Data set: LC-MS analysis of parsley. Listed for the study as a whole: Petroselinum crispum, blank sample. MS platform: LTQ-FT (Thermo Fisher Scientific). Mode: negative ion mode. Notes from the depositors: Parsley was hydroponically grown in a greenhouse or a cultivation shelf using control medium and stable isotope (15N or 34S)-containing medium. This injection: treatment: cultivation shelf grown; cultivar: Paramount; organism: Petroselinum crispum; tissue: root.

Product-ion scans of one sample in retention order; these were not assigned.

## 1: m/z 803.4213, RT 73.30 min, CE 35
"401.197","42"
"549.619","44"
"550.825","45"
"625.543","43"
"638.690","47"
"671.252","58"
"734.291","53"
"757.208","49"
"773.173","47"
"785.291","100"

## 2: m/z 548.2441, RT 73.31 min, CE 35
"254.170","8"
"286.254","6"
"288.056","26"
"306.189","37"
"330.278","6"
"364.361","12"
"382.309","100"
"502.285","59"
"504.150","11"
"530.192","10"

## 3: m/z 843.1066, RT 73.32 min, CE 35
"593.139","100"
"594.162","31"

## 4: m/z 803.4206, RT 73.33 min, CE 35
"357.152","28"
"401.266","81"
"544.543","25"
"550.054","18"
"569.178","23"
"722.007","18"
"759.131","17"
"772.251","41"
"785.420","100"
"786.232","18"

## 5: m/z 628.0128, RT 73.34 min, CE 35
"251.165","3"
"376.995","100"

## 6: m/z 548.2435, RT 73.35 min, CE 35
"254.059","20"
"288.035","23"
"306.220","55"
"330.140","20"
"348.427","22"
"364.090","12"
"382.247","100"
"502.223","41"
"504.235","16"
"530.457","22"

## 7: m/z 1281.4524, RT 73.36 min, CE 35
"909.533","17"
"1055.326","17"
"1069.515","13"
"1085.498","32"
"1087.371","30"
"1105.369","42"
"1139.352","14"
"1233.462","38"
"1245.298","11"
"1263.312","100"

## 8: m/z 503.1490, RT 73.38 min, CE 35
"251.091","100"
"252.216","66"
"295.110","23"
"402.353","13"
"459.372","22"
"466.187","12"
"468.188","26"
"471.290","17"
"485.174","15"
"489.337","17"

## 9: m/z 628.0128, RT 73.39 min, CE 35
"377.043","100"

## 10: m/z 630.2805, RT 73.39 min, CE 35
"251.166","4"
"254.054","3"
"272.086","19"
"357.228","9"
"377.230","3"
"378.121","9"
"379.106","100"
"380.128","10"
"584.004","2"

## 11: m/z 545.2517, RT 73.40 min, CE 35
"250.982","84"
"269.139","53"
"297.273","56"
"395.385","67"
"401.240","60"
"418.262","63"
"469.443","96"
"482.416","84"
"486.247","55"
"498.771","100"

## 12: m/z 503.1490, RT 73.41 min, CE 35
"251.142","100"
"295.167","26"
"365.271","6"
"383.210","21"
"413.428","5"
"415.416","7"
"425.161","5"
"457.389","12"
"459.268","6"
"485.282","16"

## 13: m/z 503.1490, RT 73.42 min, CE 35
"251.072","100"
"252.115","75"
"295.206","22"
"383.110","21"
"431.186","20"
"439.461","24"
"457.136","20"
"458.124","28"
"468.309","71"
"486.280","19"

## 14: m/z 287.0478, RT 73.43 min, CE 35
"241.021","6"
"241.850","4"
"244.231","4"
"251.059","100"
"268.224","7"
"269.131","10"
"270.327","2"

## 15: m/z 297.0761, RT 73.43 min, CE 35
"181.102","27"
"183.132","19"
"212.835","18"
"235.163","20"
"251.190","20"
"252.253","29"
"253.268","55"
"261.224","17"
"279.078","100"
"281.165","51"

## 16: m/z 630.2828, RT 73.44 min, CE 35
"254.207","7"
"272.070","27"
"357.393","9"
"377.078","2"
"378.001","5"
"379.007","100"
"380.214","6"
"612.454","3"

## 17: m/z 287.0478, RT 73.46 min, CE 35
"201.172","3"
"225.156","3"
"243.122","12"
"244.171","3"
"245.237","7"
"251.100","100"
"257.082","3"
"259.105","5"
"268.219","5"
"269.247","14"

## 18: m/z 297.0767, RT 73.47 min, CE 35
"181.201","12"
"182.989","17"
"209.047","12"
"224.977","12"
"227.031","10"
"229.171","10"
"251.174","20"
"253.264","100"
"279.115","69"
"281.095","36"

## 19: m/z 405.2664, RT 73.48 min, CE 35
"260.109","2"
"318.342","4"
"329.386","3"
"343.344","2"
"359.349","100"
"361.157","19"
"373.186","11"
"387.328","12"

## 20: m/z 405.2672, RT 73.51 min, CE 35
"203.134","2"
"245.072","2"
"329.391","7"
"341.410","31"
"359.267","100"
"361.412","14"
"373.315","5"
"387.386","12"

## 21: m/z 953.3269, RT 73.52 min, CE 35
"581.320","17"
"597.214","21"
"756.111","23"
"757.383","100"
"759.349","14"
"775.859","15"
"777.275","44"
"815.330","29"
"908.466","17"
"935.286","34"

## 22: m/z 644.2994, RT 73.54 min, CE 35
"210.010","5"
"254.080","29"
"272.159","100"
"304.028","6"
"306.090","11"
"371.354","27"
"415.191","3"
"600.347","4"
"608.352","5"
"626.441","5"

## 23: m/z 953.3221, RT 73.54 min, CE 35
"597.288","28"
"644.948","10"
"757.281","100"
"772.601","15"
"777.365","33"
"789.465","19"
"815.306","55"
"908.701","23"
"934.696","13"
"935.512","27"

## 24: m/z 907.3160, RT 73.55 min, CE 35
"519.367","10"
"535.292","25"
"681.426","39"
"695.340","25"
"699.297","42"
"711.296","24"
"713.416","14"
"731.352","50"
"877.300","42"
"889.301","100"

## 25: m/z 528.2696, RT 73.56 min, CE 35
"318.241","15"
"492.341","3"
"496.400","100"

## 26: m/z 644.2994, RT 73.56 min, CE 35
"210.209","23"
"255.280","16"
"272.157","98"
"273.081","100"
"371.206","24"
"372.366","44"
"581.205","49"
"601.065","35"
"626.301","16"
"627.384","34"

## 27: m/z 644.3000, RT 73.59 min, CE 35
"254.118","10"
"255.264","5"
"272.112","100"
"273.199","56"
"305.980","24"
"307.383","5"
"372.351","5"
"580.977","15"
"601.565","6"
"627.188","7"

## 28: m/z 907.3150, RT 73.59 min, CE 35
"520.233","12"
"535.393","73"
"681.447","61"
"695.339","34"
"699.237","29"
"711.507","30"
"713.369","21"
"731.319","50"
"877.300","29"
"889.332","100"

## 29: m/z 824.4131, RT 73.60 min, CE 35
"746.443","8"
"780.450","100"
"806.646","3"

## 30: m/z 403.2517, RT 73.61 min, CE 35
"205.205","4"
"231.988","3"
"247.166","3"
"257.311","3"
"312.135","3"
"339.304","42"
"341.270","5"
"357.315","100"
"359.289","66"
"385.226","17"

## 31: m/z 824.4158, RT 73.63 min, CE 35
"746.530","9"
"762.188","2"
"780.436","100"
"806.457","2"

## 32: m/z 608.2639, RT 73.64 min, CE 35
"370.338","70"
"430.214","57"
"445.162","60"
"463.293","95"
"493.125","53"
"561.882","62"
"576.602","58"
"587.764","63"
"590.548","60"
"592.480","100"

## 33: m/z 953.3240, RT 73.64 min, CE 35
"548.480","22"
"598.400","25"
"756.194","47"
"757.468","35"
"758.383","68"
"778.180","42"
"812.653","25"
"816.303","29"
"909.727","37"
"936.280","100"

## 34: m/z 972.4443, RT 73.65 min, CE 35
"306.140","64"
"682.000","25"
"699.447","36"
"778.512","20"
"834.484","23"
"843.500","23"
"908.816","38"
"928.255","30"
"953.970","47"
"954.591","100"

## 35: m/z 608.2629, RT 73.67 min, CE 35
"443.097","49"
"478.954","26"
"497.486","37"
"524.143","20"
"545.493","32"
"562.114","34"
"564.831","21"
"565.968","31"
"576.282","51"
"590.242","100"

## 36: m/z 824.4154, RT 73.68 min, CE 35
"746.469","8"
"747.542","6"
"780.423","100"
"781.539","82"
"806.428","2"
"807.401","2"

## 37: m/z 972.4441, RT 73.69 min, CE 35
"306.026","46"
"664.431","15"
"790.493","18"
"825.367","22"
"835.654","15"
"843.404","15"
"908.367","15"
"928.413","14"
"954.375","100"
"958.309","17"

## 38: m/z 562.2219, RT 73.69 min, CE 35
"239.114","56"
"257.091","28"
"269.081","100"
"304.075","18"
"392.319","9"
"425.102","10"
"431.267","14"
"500.327","12"
"518.210","45"
"543.926","9"

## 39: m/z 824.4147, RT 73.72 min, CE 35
"746.466","7"
"747.523","5"
"780.485","100"
"781.499","52"
"806.697","3"

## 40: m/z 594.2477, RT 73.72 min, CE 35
"247.101","3"
"271.175","3"
"300.165","5"
"510.103","16"
"518.327","3"
"544.319","56"
"548.387","5"
"557.662","7"
"576.247","100"
"577.508","3"

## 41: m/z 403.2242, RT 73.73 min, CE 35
"275.172","2"
"339.304","20"
"357.286","100"
"359.389","13"
"367.240","4"
"385.446","6"

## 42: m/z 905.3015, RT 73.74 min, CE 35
"409.375","38"
"603.084","42"
"630.585","29"
"646.237","33"
"698.310","38"
"771.836","36"
"858.185","41"
"861.523","98"
"883.076","31"
"887.183","100"

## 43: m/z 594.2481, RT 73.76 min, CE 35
"374.391","4"
"510.341","22"
"528.229","3"
"542.440","5"
"544.200","74"
"550.260","3"
"562.013","9"
"563.685","3"
"575.435","4"
"576.135","100"

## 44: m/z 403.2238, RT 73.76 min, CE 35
"339.375","16"
"345.326","2"
"357.346","100"
"358.716","5"
"359.417","10"
"375.181","2"
"385.326","10"

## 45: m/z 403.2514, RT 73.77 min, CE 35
"339.213","17"
"357.328","100"
"358.365","3"
"359.341","9"
"374.737","2"
"385.156","7"

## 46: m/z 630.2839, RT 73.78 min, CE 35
"254.137","24"
"255.198","6"
"272.104","100"
"273.077","28"
"315.389","6"
"357.361","23"
"358.252","19"
"563.405","5"
"567.358","6"
"585.384","7"

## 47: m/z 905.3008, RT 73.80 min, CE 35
"409.286","100"
"603.336","93"
"769.104","18"
"783.613","22"
"814.642","19"
"840.603","46"
"843.345","17"
"886.381","43"
"887.450","48"
"890.033","39"

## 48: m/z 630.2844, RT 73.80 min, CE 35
"254.124","13"
"254.877","4"
"272.135","100"
"273.073","10"
"357.263","26"
"358.406","16"
"481.260","4"
"586.565","5"
"587.309","7"
"612.785","4"

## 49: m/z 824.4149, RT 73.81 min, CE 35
"746.462","2"
"747.569","7"
"764.558","2"
"780.130","3"
"781.477","100"
"782.541","58"
"807.603","2"

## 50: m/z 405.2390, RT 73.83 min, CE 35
"192.202","13"
"286.256","35"
"302.172","14"
"318.388","31"
"329.246","100"
"341.422","23"
"359.222","92"
"361.290","69"
"373.309","10"
"387.145","18"

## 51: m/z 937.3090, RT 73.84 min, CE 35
"799.273","100"
"905.151","3"

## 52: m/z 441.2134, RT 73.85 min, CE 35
"286.082","21"
"299.225","20"
"334.896","34"
"353.239","45"
"355.073","35"
"357.246","24"
"393.740","22"
"394.902","100"
"405.025","27"
"423.094","81"

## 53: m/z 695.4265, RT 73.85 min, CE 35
"425.036","18"
"491.451","16"
"566.267","17"
"571.435","13"
"575.411","15"
"631.129","100"
"632.331","16"
"649.027","26"
"651.448","32"
"659.403","40"

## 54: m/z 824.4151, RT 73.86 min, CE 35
"711.489","2"
"746.893","5"
"747.686","5"
"748.482","3"
"763.604","2"
"780.699","14"
"781.601","100"
"782.504","78"

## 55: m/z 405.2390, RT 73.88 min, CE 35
"192.123","11"
"260.313","17"
"270.333","8"
"286.326","34"
"318.299","36"
"329.246","100"
"359.382","30"
"361.299","75"
"373.221","9"
"387.301","7"

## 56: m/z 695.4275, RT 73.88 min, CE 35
"335.161","12"
"529.314","13"
"553.178","14"
"563.076","11"
"607.563","13"
"631.180","100"
"635.563","14"
"643.317","29"
"677.306","52"
"678.431","50"

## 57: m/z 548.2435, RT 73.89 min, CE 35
"254.168","82"
"288.019","85"
"292.941","37"
"305.989","73"
"350.354","34"
"382.065","39"
"486.480","34"
"493.774","36"
"504.495","100"
"530.660","44"

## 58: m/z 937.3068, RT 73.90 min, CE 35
"798.767","5"
"799.419","100"

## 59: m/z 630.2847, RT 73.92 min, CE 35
"179.084","2"
"210.196","4"
"254.091","20"
"272.127","100"
"357.315","37"
"379.258","3"
"467.187","3"
"596.494","2"

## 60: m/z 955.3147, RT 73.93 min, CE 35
"439.017","3"
"523.987","3"
"803.370","100"
"816.206","3"
"817.441","6"
"902.303","3"
"910.853","5"
"935.237","3"
"936.382","2"
"937.402","5"

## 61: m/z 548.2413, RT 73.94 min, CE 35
"207.041","14"
"254.103","44"
"288.104","76"
"306.151","100"
"382.183","46"
"475.663","16"
"502.367","20"
"504.141","20"
"512.156","25"
"530.309","72"

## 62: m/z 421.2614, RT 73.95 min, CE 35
"249.309","15"
"321.134","25"
"325.401","59"
"339.336","42"
"357.297","100"
"359.358","28"
"375.310","83"
"377.393","53"
"389.367","23"
"403.371","37"

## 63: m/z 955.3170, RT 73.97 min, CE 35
"789.893","2"
"803.237","100"
"817.217","12"
"937.270","4"

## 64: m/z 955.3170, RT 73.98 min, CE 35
"636.425","2"
"680.602","6"
"760.917","4"
"803.788","49"
"804.432","100"
"818.441","12"
"894.175","2"
"905.970","3"
"912.886","2"
"938.242","7"

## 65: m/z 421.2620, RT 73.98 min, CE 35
"321.361","22"
"325.241","26"
"339.346","29"
"357.271","100"
"359.397","21"
"361.269","23"
"375.008","61"
"377.421","66"
"389.372","26"
"403.207","39"

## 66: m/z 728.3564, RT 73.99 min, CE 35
"254.179","14"
"272.142","8"
"306.164","100"
"653.191","7"
"666.510","6"
"668.157","8"
"684.427","10"
"686.223","6"
"696.420","33"
"706.322","7"

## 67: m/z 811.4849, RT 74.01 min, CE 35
"329.231","28"
"330.289","18"
"504.507","28"
"724.445","17"
"727.177","21"
"742.380","19"
"765.049","21"
"767.632","34"
"783.039","17"
"793.487","100"

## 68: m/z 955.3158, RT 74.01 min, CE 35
"683.900","2"
"803.169","14"
"804.284","100"
"818.120","3"
"937.501","3"
"940.941","2"

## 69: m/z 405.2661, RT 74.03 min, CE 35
"192.030","11"
"260.214","19"
"270.284","7"
"286.237","33"
"302.210","12"
"318.216","33"
"329.341","100"
"345.334","5"
"361.306","66"
"373.211","6"

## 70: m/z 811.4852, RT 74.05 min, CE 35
"441.473","57"
"479.243","71"
"481.184","44"
"508.995","41"
"630.418","44"
"673.499","57"
"748.571","45"
"767.318","84"
"775.568","100"
"793.311","41"

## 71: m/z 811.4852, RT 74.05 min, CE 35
"330.217","46"
"662.440","52"
"693.075","38"
"720.283","43"
"744.432","51"
"748.803","47"
"768.240","74"
"776.792","60"
"794.075","100"
"794.901","43"

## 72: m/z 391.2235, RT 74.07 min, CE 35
"261.231","30"
"272.275","59"
"278.244","29"
"287.225","33"
"298.251","87"
"304.261","100"
"315.258","69"
"330.286","51"
"345.293","33"
"359.160","32"

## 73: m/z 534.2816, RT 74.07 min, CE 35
"265.000","9"
"387.193","11"
"426.235","10"
"460.254","15"
"472.400","14"
"480.201","9"
"490.358","10"
"496.244","55"
"498.401","100"
"516.516","10"

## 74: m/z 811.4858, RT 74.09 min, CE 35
"305.127","25"
"342.725","32"
"454.346","46"
"553.468","36"
"683.234","25"
"743.048","100"
"748.750","38"
"750.506","24"
"766.533","26"
"793.947","33"

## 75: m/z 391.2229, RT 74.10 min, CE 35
"261.158","35"
"272.325","62"
"278.190","33"
"298.182","68"
"304.297","100"
"315.322","90"
"330.277","67"
"345.130","28"
"347.309","28"
"359.253","31"

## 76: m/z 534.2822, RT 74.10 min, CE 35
"207.003","22"
"245.046","23"
"390.147","18"
"446.532","20"
"490.455","65"
"496.047","43"
"497.394","45"
"498.269","100"
"516.376","52"
"527.954","41"

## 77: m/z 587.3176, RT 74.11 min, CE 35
"359.258","18"
"392.987","22"
"405.338","32"
"432.451","37"
"511.832","25"
"524.334","53"
"541.207","46"
"543.031","100"
"545.391","38"
"569.183","67"

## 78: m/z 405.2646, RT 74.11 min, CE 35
"191.997","9"
"260.229","17"
"270.315","7"
"286.282","25"
"287.310","5"
"302.295","13"
"318.338","37"
"329.275","100"
"361.297","74"
"373.342","8"

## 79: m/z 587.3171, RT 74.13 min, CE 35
"257.023","18"
"359.241","46"
"397.190","31"
"405.263","31"
"458.291","27"
"502.668","33"
"524.499","100"
"541.585","26"
"551.370","17"
"552.673","23"

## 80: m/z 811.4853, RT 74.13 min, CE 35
"482.335","31"
"483.531","31"
"621.365","41"
"654.627","55"
"667.870","27"
"684.603","31"
"714.779","24"
"753.443","41"
"767.220","100"
"795.516","38"

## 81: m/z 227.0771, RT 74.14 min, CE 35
"112.850","3"
"128.085","3"
"169.079","2"
"181.016","100"
"183.189","34"
"207.073","36"
"209.140","22"
"210.990","2"

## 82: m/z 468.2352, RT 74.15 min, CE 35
"359.998","10"
"395.488","4"
"405.224","100"
"406.292","4"
"409.375","9"
"423.175","7"
"424.178","13"
"440.464","4"
"449.280","23"
"450.398","40"

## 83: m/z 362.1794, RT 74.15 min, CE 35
"144.061","24"
"284.235","92"
"286.307","33"
"316.305","71"
"318.283","45"
"319.252","28"
"328.215","100"
"329.312","83"
"330.279","70"
"344.356","45"

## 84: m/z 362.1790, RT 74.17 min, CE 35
"284.284","33"
"286.286","29"
"316.263","80"
"318.264","52"
"319.210","60"
"328.132","100"
"329.301","56"
"330.233","61"
"343.321","27"
"344.210","41"

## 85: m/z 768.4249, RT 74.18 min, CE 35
"488.382","80"
"511.269","38"
"571.784","51"
"637.143","57"
"675.880","33"
"692.693","68"
"705.570","37"
"724.508","61"
"734.348","100"
"766.310","81"

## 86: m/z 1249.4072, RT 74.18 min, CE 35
"947.275","70"
"990.241","11"
"991.323","53"
"1083.488","39"
"1084.624","11"
"1085.326","86"
"1110.566","32"
"1111.386","100"
"1129.265","17"
"1217.555","11"

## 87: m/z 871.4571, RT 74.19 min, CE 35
"404.969","40"
"616.456","100"
"703.345","32"
"715.343","28"
"770.104","27"
"827.575","50"
"834.592","34"
"835.976","37"
"839.383","43"
"853.765","33"

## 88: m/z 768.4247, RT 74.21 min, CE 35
"332.920","33"
"391.019","27"
"423.254","30"
"512.249","27"
"606.193","64"
"697.578","35"
"706.402","46"
"724.465","54"
"745.974","100"
"750.444","32"

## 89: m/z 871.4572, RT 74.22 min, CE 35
"267.270","24"
"305.158","33"
"408.184","22"
"564.646","23"
"597.325","40"
"598.640","25"
"709.635","30"
"825.140","48"
"826.833","100"
"853.342","27"

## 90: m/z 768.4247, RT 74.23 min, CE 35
"380.260","64"
"552.901","16"
"607.091","75"
"630.398","51"
"640.291","19"
"701.404","34"
"709.124","100"
"723.501","41"
"725.140","54"
"751.277","72"

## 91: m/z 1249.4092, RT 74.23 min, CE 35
"921.423","19"
"947.408","52"
"991.407","33"
"1079.271","19"
"1083.391","44"
"1085.409","92"
"1093.269","14"
"1110.449","21"
"1111.397","100"
"1125.374","12"

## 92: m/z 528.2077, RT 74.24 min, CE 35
"271.274","31"
"433.015","35"
"440.519","21"
"447.154","19"
"454.157","26"
"483.872","100"
"492.752","76"
"496.362","26"
"509.284","36"
"510.017","47"

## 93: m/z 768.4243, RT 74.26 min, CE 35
"321.375","32"
"555.393","29"
"589.476","44"
"607.421","45"
"630.363","42"
"647.269","30"
"660.353","39"
"673.457","58"
"709.327","100"
"750.785","36"

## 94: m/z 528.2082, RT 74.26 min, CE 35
"341.360","34"
"342.159","27"
"373.096","41"
"408.251","23"
"429.529","21"
"441.519","100"
"465.144","18"
"484.578","18"
"486.130","35"
"496.215","26"

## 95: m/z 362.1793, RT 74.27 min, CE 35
"144.069","31"
"209.004","37"
"248.226","24"
"266.951","31"
"285.299","49"
"303.174","24"
"316.688","22"
"317.320","100"
"319.277","87"
"345.335","93"

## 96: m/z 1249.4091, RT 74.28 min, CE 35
"947.322","44"
"948.372","26"
"991.394","35"
"992.390","22"
"1084.459","22"
"1085.363","100"
"1086.436","69"
"1111.265","86"
"1112.339","89"
"1125.375","17"

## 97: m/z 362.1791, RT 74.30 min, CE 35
"209.116","12"
"271.140","13"
"273.253","17"
"303.306","15"
"311.189","12"
"317.251","70"
"319.325","50"
"320.285","18"
"329.272","100"
"345.064","89"

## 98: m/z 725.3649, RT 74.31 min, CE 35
"261.296","20"
"325.162","20"
"431.247","24"
"516.393","21"
"563.474","27"
"597.165","22"
"639.551","55"
"678.785","44"
"681.181","34"
"707.279","100"

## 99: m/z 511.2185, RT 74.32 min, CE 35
"343.299","23"
"359.269","30"
"361.399","26"
"399.443","26"
"421.195","23"
"465.083","100"
"467.165","62"
"493.516","52"
"495.330","25"
"496.256","52"

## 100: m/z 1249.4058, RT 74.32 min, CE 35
"947.434","39"
"991.343","40"
"1083.307","25"
"1084.826","24"
"1085.485","75"
"1086.421","77"
"1111.394","100"
"1112.404","73"
"1125.401","26"
"1126.490","21"
